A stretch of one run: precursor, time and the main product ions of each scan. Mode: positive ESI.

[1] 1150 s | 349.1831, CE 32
m/z 349.1827, Int. 100.0
m/z 320.9589, Int. 10.2
m/z 302.9454, Int. 8.6
m/z 272.9822, Int. 7.9
m/z 200.8789, Int. 7.3
m/z 218.8900, Int. 5.9
m/z 216.8743, Int. 5.7
m/z 139.0159, Int. 1.6
m/z 228.8740, Int. 1.6
m/z 80.9473, Int. 1.3
m/z 268.9892, Int. 1.3
m/z 199.8710, Int. 1.2
m/z 64.9773, Int. 1.0
m/z 182.8705, Int. 1.0
m/z 321.9504, Int. 1.0
m/z 214.8942, Int. 1.0
m/z 196.9752, Int. 0.9
m/z 334.9747, Int. 0.9
m/z 217.8810, Int. 0.9
m/z 234.8858, Int. 0.9
m/z 335.1033, Int. 0.7

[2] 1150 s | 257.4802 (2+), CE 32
m/z 210.9720, Int. 100.0
m/z 180.9611, Int. 65.9
m/z 196.9564, Int. 60.4
m/z 202.8856, Int. 36.4
m/z 125.0267, Int. 35.0
m/z 194.9775, Int. 34.1
m/z 218.8807, Int. 31.6
m/z 224.9881, Int. 27.1
m/z 217.8799, Int. 22.6
m/z 227.4535, Int. 15.2
m/z 219.8811, Int. 15.1
m/z 166.9464, Int. 14.8
m/z 243.0000, Int. 13.6
m/z 80.9480, Int. 13.1
m/z 214.9657, Int. 12.2
m/z 67.9347, Int. 10.9
m/z 203.8813, Int. 10.4
m/z 147.1163, Int. 10.2
m/z 220.4514, Int. 9.8
m/z 199.8733, Int. 9.7
m/z 228.9826, Int. 9.4
m/z 197.9570, Int. 9.4

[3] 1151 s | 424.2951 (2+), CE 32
m/z 184.0735, Int. 100.0
m/z 399.7772, Int. 46.3
m/z 399.2790, Int. 35.6
m/z 398.7773, Int. 21.9
m/z 279.1346, Int. 16.1
m/z 86.0964, Int. 14.3
m/z 280.1463, Int. 11.9
m/z 408.7794, Int. 11.3
m/z 259.0066, Int. 10.1
m/z 415.7911, Int. 8.4
m/z 293.1530, Int. 7.4
m/z 286.1460, Int. 7.1
m/z 415.2910, Int. 5.0
m/z 408.2802, Int. 4.8
m/z 236.2403, Int. 4.8
m/z 256.0018, Int. 4.4
m/z 60.0811, Int. 4.2
m/z 125.0011, Int. 4.0
m/z 552.3019, Int. 3.6
m/z 294.1588, Int. 3.6
m/z 279.6418, Int. 3.5
m/z 293.6574, Int. 3.5

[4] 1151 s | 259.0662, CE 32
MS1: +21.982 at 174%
m/z 245.0508, Int. 100.0
m/z 215.0405, Int. 96.6
m/z 185.0296, Int. 32.2
m/z 218.8681, Int. 26.9
m/z 219.8752, Int. 20.1
m/z 197.0293, Int. 14.5
m/z 201.8655, Int. 11.0
m/z 167.0189, Int. 10.6
m/z 201.0237, Int. 8.2
m/z 67.9352, Int. 7.6
m/z 227.0504, Int. 6.8
m/z 220.8831, Int. 6.5
m/z 183.0160, Int. 6.0
m/z 203.8796, Int. 5.9
m/z 51.9404, Int. 5.2
m/z 212.9719, Int. 5.1
m/z 231.0363, Int. 4.3
m/z 213.0248, Int. 4.1
m/z 144.9582, Int. 3.6
m/z 202.8746, Int. 3.1
m/z 102.9485, Int. 3.1
m/z 133.1017, Int. 3.0

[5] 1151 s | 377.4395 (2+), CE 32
m/z 349.4078, Int. 100.0
m/z 349.9079, Int. 45.0
m/z 340.4004, Int. 38.2
m/z 358.4138, Int. 27.5
m/z 296.9498, Int. 21.3
m/z 356.4165, Int. 19.6
m/z 340.9028, Int. 18.8
m/z 328.4051, Int. 16.3
m/z 278.9425, Int. 16.3
m/z 321.3774, Int. 14.9
m/z 316.9602, Int. 14.0
m/z 358.9114, Int. 13.7
m/z 328.9030, Int. 12.9
m/z 347.4129, Int. 12.2
m/z 356.9151, Int. 11.4
m/z 337.4073, Int. 11.0
m/z 202.8724, Int. 10.1
m/z 348.9158, Int. 9.5
m/z 314.9628, Int. 9.4
m/z 312.3724, Int. 9.2
m/z 321.8762, Int. 8.7
m/z 347.9132, Int. 8.6

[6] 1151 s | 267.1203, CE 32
m/z 106.9639, Int. 100.0
m/z 220.9566, Int. 68.3
m/z 238.9671, Int. 55.0
m/z 104.9482, Int. 46.1
m/z 118.9640, Int. 17.0
m/z 120.9794, Int. 16.1
m/z 234.9718, Int. 11.4
m/z 92.9482, Int. 9.1
m/z 252.9810, Int. 8.4
m/z 74.9375, Int. 8.1
m/z 116.9473, Int. 7.8
m/z 91.9403, Int. 7.3
m/z 124.9743, Int. 7.3
m/z 267.1178, Int. 5.5
m/z 108.9602, Int. 4.9
m/z 202.9463, Int. 4.6
m/z 88.9532, Int. 4.4
m/z 75.9453, Int. 3.6
m/z 134.9584, Int. 3.2
m/z 57.9353, Int. 2.8
m/z 58.9429, Int. 2.7
m/z 253.9824, Int. 2.6

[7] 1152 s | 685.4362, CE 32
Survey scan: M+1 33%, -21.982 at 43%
m/z 685.4346, Int. 100.0
m/z 317.2093, Int. 1.1
m/z 670.4234, Int. 0.6
m/z 184.0737, Int. 0.5

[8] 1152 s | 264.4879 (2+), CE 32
m/z 227.4513, Int. 100.0
m/z 234.4593, Int. 47.2
m/z 236.4569, Int. 43.6
m/z 227.9516, Int. 33.6
m/z 220.4438, Int. 22.6
m/z 146.9747, Int. 18.9
m/z 243.4644, Int. 15.9
m/z 289.9184, Int. 15.1
m/z 234.9591, Int. 14.2
m/z 236.9566, Int. 14.1
m/z 229.4496, Int. 13.5
m/z 96.9377, Int. 8.6
m/z 241.8617, Int. 7.4
m/z 128.9639, Int. 7.2
m/z 209.8776, Int. 6.8
m/z 74.9376, Int. 6.7
m/z 218.4455, Int. 6.2
m/z 57.9348, Int. 5.8
m/z 210.8795, Int. 5.5
m/z 208.8806, Int. 5.5
m/z 218.9497, Int. 5.3
m/z 271.9072, Int. 5.2

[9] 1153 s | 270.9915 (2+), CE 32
m/z 218.8895, Int. 100.0
m/z 110.9569, Int. 90.5
m/z 224.9509, Int. 82.3
m/z 214.9140, Int. 70.4
m/z 200.8955, Int. 67.5
m/z 216.8756, Int. 59.4
m/z 242.9596, Int. 57.2
m/z 108.9411, Int. 37.2
m/z 238.9681, Int. 35.3
m/z 198.8797, Int. 31.5
m/z 217.8859, Int. 29.6
m/z 201.8911, Int. 25.5
m/z 256.9775, Int. 25.4
m/z 199.8745, Int. 24.7
m/z 202.8914, Int. 20.4
m/z 234.4595, Int. 18.7
m/z 80.9471, Int. 17.5
m/z 230.8730, Int. 13.9
m/z 244.8898, Int. 12.6
m/z 122.9572, Int. 12.3
m/z 51.9398, Int. 11.7
m/z 268.9994, Int. 10.7

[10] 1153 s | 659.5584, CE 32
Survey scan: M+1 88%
m/z 659.5605, Int. 100.0
m/z 80.9484, Int. 9.5
m/z 93.0988, Int. 4.6

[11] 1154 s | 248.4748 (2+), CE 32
m/z 227.4515, Int. 100.0
m/z 188.0221, Int. 61.6
m/z 236.4573, Int. 46.0
m/z 146.9744, Int. 45.3
m/z 220.4429, Int. 42.5
m/z 159.0650, Int. 39.8
m/z 227.9499, Int. 33.2
m/z 147.9906, Int. 29.7
m/z 289.9184, Int. 28.7
m/z 189.0065, Int. 25.3
m/z 234.0269, Int. 24.2
m/z 186.0063, Int. 22.0
m/z 235.0131, Int. 20.2
m/z 229.4497, Int. 19.4
m/z 96.9376, Int. 18.0
m/z 115.0753, Int. 12.7
m/z 234.4592, Int. 12.4
m/z 216.0202, Int. 12.2
m/z 236.9604, Int. 12.0
m/z 128.9648, Int. 11.5
m/z 220.9474, Int. 10.6
m/z 220.0396, Int. 10.6

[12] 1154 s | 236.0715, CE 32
m/z 107.9618, Int. 100.0
m/z 174.0064, Int. 89.5
m/z 176.0224, Int. 44.8
m/z 125.9713, Int. 40.7
m/z 108.9588, Int. 29.5
m/z 106.9633, Int. 23.6
m/z 175.9974, Int. 23.2
m/z 221.9543, Int. 21.3
m/z 106.9435, Int. 15.9
m/z 83.9299, Int. 15.4
m/z 51.9405, Int. 15.0
m/z 127.9682, Int. 15.0
m/z 207.9674, Int. 14.4
m/z 208.0471, Int. 14.2
m/z 90.9766, Int. 13.5
m/z 130.9429, Int. 13.2
m/z 222.0283, Int. 12.9
m/z 193.9994, Int. 12.3
m/z 104.9480, Int. 11.8
m/z 189.9580, Int. 11.6
m/z 105.0334, Int. 10.8
m/z 80.9475, Int. 10.1

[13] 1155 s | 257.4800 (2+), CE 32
m/z 210.9723, Int. 100.0
m/z 180.9611, Int. 74.8
m/z 196.9565, Int. 69.1
m/z 194.9768, Int. 41.9
m/z 202.8841, Int. 37.1
m/z 125.0266, Int. 34.0
m/z 224.9863, Int. 31.2
m/z 218.8831, Int. 30.4
m/z 217.8818, Int. 27.2
m/z 243.0013, Int. 17.8
m/z 219.8825, Int. 17.0
m/z 80.9479, Int. 15.8
m/z 200.8948, Int. 15.3
m/z 203.8840, Int. 11.8
m/z 166.9466, Int. 11.6
m/z 182.9412, Int. 11.5
m/z 227.4556, Int. 11.4
m/z 211.9762, Int. 10.4
m/z 147.1165, Int. 10.2
m/z 197.9594, Int. 9.8
m/z 161.1333, Int. 9.8
m/z 236.4553, Int. 9.6

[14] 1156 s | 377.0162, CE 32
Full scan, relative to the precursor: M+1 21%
m/z 349.4074, Int. 100.0
m/z 348.4096, Int. 34.8
m/z 296.9515, Int. 33.0
m/z 340.4049, Int. 28.2
m/z 328.4019, Int. 24.3
m/z 358.4128, Int. 23.5
m/z 202.8723, Int. 23.2
m/z 356.4171, Int. 22.3
m/z 278.9431, Int. 20.6
m/z 349.9082, Int. 20.1
m/z 321.3768, Int. 18.6
m/z 348.9126, Int. 16.4
m/z 339.4068, Int. 15.2
m/z 90.9763, Int. 13.9
m/z 346.9190, Int. 13.7
m/z 316.9590, Int. 13.6
m/z 337.4037, Int. 13.2
m/z 310.9640, Int. 12.6
m/z 314.9641, Int. 11.6
m/z 80.9485, Int. 11.0
m/z 218.8674, Int. 11.0
m/z 260.9336, Int. 10.9

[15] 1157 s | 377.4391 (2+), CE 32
m/z 349.4077, Int. 100.0
m/z 349.9064, Int. 59.4
m/z 340.4017, Int. 39.5
m/z 358.4144, Int. 25.7
m/z 340.9040, Int. 21.9
m/z 356.4164, Int. 20.0
m/z 278.9433, Int. 18.8
m/z 347.4083, Int. 17.9
m/z 348.9075, Int. 17.8
m/z 328.4007, Int. 17.0
m/z 321.3759, Int. 14.8
m/z 296.9519, Int. 13.9
m/z 358.9147, Int. 13.2
m/z 316.9594, Int. 12.4
m/z 346.9151, Int. 10.9
m/z 328.9014, Int. 10.9
m/z 331.1769, Int. 10.8
m/z 202.8717, Int. 10.7
m/z 90.9766, Int. 10.4
m/z 312.3710, Int. 9.5
m/z 331.3964, Int. 9.0
m/z 331.8926, Int. 8.4

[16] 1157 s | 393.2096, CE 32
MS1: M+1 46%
m/z 393.2069, Int. 100.0
m/z 353.1786, Int. 5.5
m/z 353.6740, Int. 2.8
m/z 349.4063, Int. 2.6
m/z 149.0596, Int. 2.5
m/z 80.9475, Int. 2.5
m/z 266.9839, Int. 2.2
m/z 340.4069, Int. 2.0
m/z 271.2847, Int. 1.8
m/z 270.2831, Int. 1.6
m/z 253.8994, Int. 1.5
m/z 105.0872, Int. 1.4
m/z 59.0536, Int. 1.4
m/z 68.9110, Int. 1.3
m/z 68.0355, Int. 1.3

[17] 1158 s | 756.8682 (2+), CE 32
m/z 598.8894, Int. 100.0
m/z 596.8944, Int. 61.4
m/z 439.9174, Int. 40.0
m/z 184.0737, Int. 39.7
m/z 599.8900, Int. 29.8
m/z 914.8269, Int. 27.1
m/z 302.7944, Int. 23.3
m/z 405.8698, Int. 21.9
m/z 758.8695, Int. 16.9
m/z 453.9304, Int. 16.5
m/z 594.8920, Int. 16.2
m/z 291.8072, Int. 16.0
m/z 771.8665, Int. 15.5
m/z 372.7216, Int. 15.0
m/z 1010.1915, Int. 14.3
m/z 916.8246, Int. 13.9
m/z 582.8899, Int. 13.3
m/z 538.8362, Int. 11.6
m/z 375.7244, Int. 11.6
m/z 175.2833, Int. 11.4
m/z 110.3942, Int. 10.9
m/z 126.3385, Int. 10.6

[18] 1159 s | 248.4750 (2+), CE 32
m/z 227.4516, Int. 100.0
m/z 188.0218, Int. 53.2
m/z 236.4553, Int. 46.0
m/z 220.4440, Int. 42.7
m/z 159.0650, Int. 39.8
m/z 146.9751, Int. 33.7
m/z 227.9517, Int. 31.1
m/z 234.0304, Int. 26.7
m/z 147.9902, Int. 25.5
m/z 96.9376, Int. 24.1
m/z 289.9202, Int. 19.9
m/z 189.0086, Int. 19.9
m/z 236.9585, Int. 18.2
m/z 233.1540, Int. 17.3
m/z 186.0076, Int. 15.8
m/z 229.4503, Int. 15.0
m/z 216.0207, Int. 14.2
m/z 234.4600, Int. 14.0
m/z 220.9466, Int. 13.8
m/z 99.0434, Int. 12.8
m/z 203.0252, Int. 11.4
m/z 208.8854, Int. 11.1

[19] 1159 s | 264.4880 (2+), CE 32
m/z 227.4515, Int. 100.0
m/z 234.4596, Int. 43.3
m/z 236.4568, Int. 39.1
m/z 227.9518, Int. 32.3
m/z 220.4438, Int. 23.6
m/z 146.9745, Int. 18.8
m/z 243.4640, Int. 16.4
m/z 289.9178, Int. 16.3
m/z 234.9602, Int. 15.0
m/z 236.9560, Int. 14.8
m/z 229.4479, Int. 10.0
m/z 218.4471, Int. 8.3
m/z 96.9380, Int. 7.8
m/z 209.8781, Int. 7.5
m/z 74.9375, Int. 7.0
m/z 128.9636, Int. 7.0
m/z 220.9454, Int. 6.6
m/z 243.9646, Int. 6.5
m/z 271.9123, Int. 5.7
m/z 203.8816, Int. 5.3
m/z 241.8625, Int. 5.2
m/z 218.9524, Int. 5.0

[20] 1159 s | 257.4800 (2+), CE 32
m/z 210.9722, Int. 100.0
m/z 180.9607, Int. 75.9
m/z 196.9559, Int. 75.4
m/z 125.0260, Int. 36.0
m/z 202.8860, Int. 34.6
m/z 194.9772, Int. 34.5
m/z 218.8810, Int. 30.1
m/z 224.9853, Int. 25.6
m/z 217.8820, Int. 21.8
m/z 227.4532, Int. 21.5
m/z 242.9978, Int. 19.1
m/z 228.9827, Int. 12.8
m/z 166.9469, Int. 11.9
m/z 219.8787, Int. 11.8
m/z 67.9354, Int. 10.9
m/z 80.9479, Int. 10.5
m/z 197.9577, Int. 9.9
m/z 140.0678, Int. 9.7
m/z 214.9660, Int. 9.3
m/z 199.8751, Int. 8.9
m/z 203.8822, Int. 8.6
m/z 200.8974, Int. 7.7

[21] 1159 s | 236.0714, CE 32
m/z 107.9616, Int. 100.0
m/z 174.0057, Int. 88.7
m/z 176.0233, Int. 37.2
m/z 125.9720, Int. 33.0
m/z 108.9589, Int. 31.0
m/z 175.9986, Int. 25.3
m/z 106.9638, Int. 21.3
m/z 106.9442, Int. 19.9
m/z 51.9403, Int. 19.1
m/z 221.9528, Int. 18.2
m/z 208.0465, Int. 15.9
m/z 127.9687, Int. 14.5
m/z 207.9666, Int. 14.3
m/z 130.9438, Int. 14.0
m/z 222.0254, Int. 13.9
m/z 104.9485, Int. 13.2
m/z 193.9995, Int. 11.7
m/z 83.9299, Int. 10.9
m/z 105.0341, Int. 10.7
m/z 80.9479, Int. 9.4
m/z 119.9515, Int. 9.4
m/z 90.9769, Int. 9.2

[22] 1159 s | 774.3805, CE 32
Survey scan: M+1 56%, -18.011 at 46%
m/z 184.0736, Int. 100.0
m/z 86.0966, Int. 10.4
m/z 185.0765, Int. 9.9
m/z 125.0002, Int. 6.4
m/z 439.9131, Int. 5.0
m/z 598.8919, Int. 4.0

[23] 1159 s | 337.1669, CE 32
m/z 218.8671, Int. 100.0
m/z 220.8843, Int. 83.0
m/z 290.9640, Int. 83.0
m/z 202.8737, Int. 81.4
m/z 308.9767, Int. 80.1
m/z 201.8647, Int. 26.0
m/z 219.8746, Int. 25.1
m/z 242.9062, Int. 24.7
m/z 67.9351, Int. 22.3
m/z 203.8801, Int. 18.8
m/z 272.9509, Int. 16.5
m/z 234.9020, Int. 15.8
m/z 189.0053, Int. 15.1
m/z 216.8900, Int. 13.7
m/z 230.8654, Int. 12.0
m/z 200.8780, Int. 12.0
m/z 51.9404, Int. 11.3
m/z 208.8845, Int. 11.1
m/z 326.9768, Int. 9.2
m/z 225.0425, Int. 8.6
m/z 335.1561, Int. 8.2
m/z 174.9904, Int. 8.2

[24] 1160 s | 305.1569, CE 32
m/z 305.1582, Int. 100.0
m/z 220.8841, Int. 78.5
m/z 218.8683, Int. 62.8
m/z 202.8734, Int. 53.6
m/z 290.9626, Int. 23.5
m/z 219.8753, Int. 22.1
m/z 201.8658, Int. 21.7
m/z 67.9351, Int. 19.2
m/z 203.8797, Int. 16.2
m/z 234.8997, Int. 11.7
m/z 51.9403, Int. 11.0
m/z 242.9046, Int. 10.6
m/z 216.8902, Int. 7.6
m/z 221.8839, Int. 6.4
m/z 84.9380, Int. 6.3
m/z 276.8531, Int. 5.7
m/z 217.8577, Int. 5.7
m/z 230.8662, Int. 5.2
m/z 277.8527, Int. 5.2
m/z 232.8824, Int. 4.7
m/z 102.9479, Int. 4.3
m/z 184.8620, Int. 4.0

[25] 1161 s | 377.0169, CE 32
m/z 349.4084, Int. 100.0
m/z 340.4025, Int. 40.7
m/z 348.4164, Int. 30.8
m/z 296.9546, Int. 26.6
m/z 358.4156, Int. 25.1
m/z 278.9441, Int. 24.3
m/z 328.4001, Int. 22.5
m/z 321.3795, Int. 21.9
m/z 337.4102, Int. 18.8
m/z 202.8761, Int. 17.7
m/z 348.9115, Int. 17.6
m/z 356.4166, Int. 14.9
m/z 349.9086, Int. 13.5
m/z 312.3749, Int. 13.0
m/z 346.9184, Int. 12.2
m/z 331.3982, Int. 11.5
m/z 260.9360, Int. 11.5
m/z 316.9651, Int. 10.4
m/z 90.9776, Int. 10.1
m/z 310.9674, Int. 9.9
m/z 302.7974, Int. 9.7
m/z 314.9624, Int. 9.2

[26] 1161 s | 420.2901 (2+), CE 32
m/z 411.2854, Int. 100.0
m/z 411.7855, Int. 36.0
m/z 184.0743, Int. 31.6
m/z 256.0052, Int. 26.3
m/z 410.7858, Int. 21.7
m/z 86.0964, Int. 14.3
m/z 262.2530, Int. 12.2
m/z 255.0045, Int. 11.9
m/z 80.9479, Int. 10.7
m/z 149.0608, Int. 10.5
m/z 149.0227, Int. 10.0
m/z 298.3103, Int. 8.7
m/z 71.0863, Int. 8.1
m/z 250.6160, Int. 7.3
m/z 104.1071, Int. 5.8
m/z 158.9640, Int. 5.8
m/z 90.9767, Int. 5.6
m/z 167.7738, Int. 4.9

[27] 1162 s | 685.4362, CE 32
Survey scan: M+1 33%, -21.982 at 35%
m/z 685.4334, Int. 100.0
m/z 317.2068, Int. 2.4
m/z 80.9476, Int. 0.8
m/z 184.0743, Int. 0.7
m/z 670.4100, Int. 0.6
m/z 615.4465, Int. 0.5
m/z 234.7322, Int. 0.5

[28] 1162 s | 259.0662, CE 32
m/z 215.0401, Int. 100.0
m/z 245.0509, Int. 95.9
m/z 185.0296, Int. 31.5
m/z 218.8672, Int. 24.5
m/z 219.8758, Int. 19.7
m/z 197.0309, Int. 13.8
m/z 167.0193, Int. 10.7
m/z 201.8652, Int. 8.2
m/z 227.0522, Int. 8.2
m/z 67.9351, Int. 7.7
m/z 201.0258, Int. 6.2
m/z 220.8841, Int. 5.6
m/z 202.8755, Int. 5.0
m/z 51.9403, Int. 4.6
m/z 203.8813, Int. 4.2
m/z 183.0149, Int. 4.0
m/z 231.0401, Int. 3.8
m/z 213.0262, Int. 3.7
m/z 212.9761, Int. 3.7
m/z 170.1177, Int. 3.4
m/z 131.0005, Int. 3.0
m/z 80.9478, Int. 2.9

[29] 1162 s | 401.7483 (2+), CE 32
m/z 271.9836, Int. 100.0
m/z 216.9545, Int. 89.9
m/z 215.9557, Int. 87.5
m/z 57.0702, Int. 71.3
m/z 283.2630, Int. 61.0
m/z 95.0859, Int. 58.2
m/z 71.0856, Int. 56.9
m/z 312.2997, Int. 54.0
m/z 85.1014, Int. 42.3
m/z 83.0859, Int. 33.7
m/z 302.7664, Int. 31.5
m/z 81.0696, Int. 31.2
m/z 272.9818, Int. 30.8
m/z 213.9507, Int. 28.7
m/z 109.1004, Int. 28.5
m/z 605.5563, Int. 27.3
m/z 537.2454, Int. 24.6
m/z 67.0549, Int. 23.9
m/z 97.1011, Int. 23.7
m/z 226.9408, Int. 23.3
m/z 302.8346, Int. 23.1
m/z 538.2350, Int. 21.8

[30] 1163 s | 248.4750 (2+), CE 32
m/z 227.4514, Int. 100.0
m/z 188.0222, Int. 51.7
m/z 236.4559, Int. 50.0
m/z 220.4445, Int. 49.6
m/z 227.9520, Int. 46.5
m/z 146.9752, Int. 38.9
m/z 147.9924, Int. 34.2
m/z 159.0646, Int. 33.8
m/z 234.0298, Int. 29.9
m/z 229.4501, Int. 26.4
m/z 289.9163, Int. 25.1
m/z 189.0074, Int. 23.8
m/z 96.9378, Int. 21.2
m/z 233.1561, Int. 20.5
m/z 216.0172, Int. 19.7
m/z 186.0074, Int. 18.2
m/z 99.0440, Int. 17.7
m/z 235.0178, Int. 15.8
m/z 115.0764, Int. 15.6
m/z 128.9654, Int. 15.3
m/z 175.9870, Int. 14.5
m/z 236.9568, Int. 13.7

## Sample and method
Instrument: Thermo Q Exactive HF-X Orbitrap
Run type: pooled QC
Sample: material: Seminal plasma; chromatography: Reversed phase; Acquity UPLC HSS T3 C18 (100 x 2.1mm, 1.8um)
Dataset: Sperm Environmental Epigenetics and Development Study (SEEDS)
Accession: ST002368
